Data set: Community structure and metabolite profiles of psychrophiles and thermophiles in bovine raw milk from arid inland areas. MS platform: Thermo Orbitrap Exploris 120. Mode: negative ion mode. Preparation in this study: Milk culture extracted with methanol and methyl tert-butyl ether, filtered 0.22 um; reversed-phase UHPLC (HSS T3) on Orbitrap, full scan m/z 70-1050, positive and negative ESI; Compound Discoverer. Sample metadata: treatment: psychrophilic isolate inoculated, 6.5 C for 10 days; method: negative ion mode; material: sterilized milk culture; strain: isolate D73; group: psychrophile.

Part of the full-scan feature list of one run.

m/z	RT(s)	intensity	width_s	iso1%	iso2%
353.1742	437	1.1e6	2	18	42
632.4944	437	9.8e5	3	39	-
573.4196	437	7.0e5	3	37	-
670.5095	437	3.4e5	1	-	-
646.4738	437	2.7e5	4	-	-
297.0476	437	2.6e5	5	-	-
547.4405	437	2.4e5	4	-	-
635.4036	437	2.1e5	2	-	-
355.2281	437	6.0e5	3	25	-
591.4671	437	2.6e5	3	-	-
618.4783	437	1.6e6	3	44	13
575.4363	437	1.4e6	3	35	-
401.2335	437	3.2e5	3	-	-
447.3514	438	8.9e5	3	32	-
662.5053	438	4.5e5	3	38	-
614.5036	439	5.0e5	9	46	-
612.4676	439	3.8e5	2	44	-
564.3451	439	2.9e5	2	-	-
674.5665	439	2.1e5	2	-	-
227.2018	439	2.8e6	3	14	-
559.4773	439	2.4e6	3	38	10
658.5097	439	1.5e6	4	41	-
587.4358	439	6.3e5	2	35	-
751.5419	439	4.2e5	3	37	58
323.1899	439	4.1e5	2	-	-
619.2756	439	3.5e5	13	-	-
806.5482	439	2.8e5	2	-	-
900.7337	439	1.0e6	14	-	-
673.5625	439	2.9e5	3	-	-
116.9333	439	3.7e5	7	-	-
561.4197	439	2.9e5	3	-	-
792.5021	439	2.3e5	2	-	-
277.2175	440	3.4e6	3	21	-
609.4931	440	1.2e6	3	41	-
409.2276	440	4.1e5	2	27	-
802.5613	440	2.7e5	3	-	-
836.5574	440	2.1e5	3	-	-
373.2056	440	2.0e5	3	-	-
791.5000	440	4.4e5	3	-	-
674.4832	440	3.0e5	11	-	-
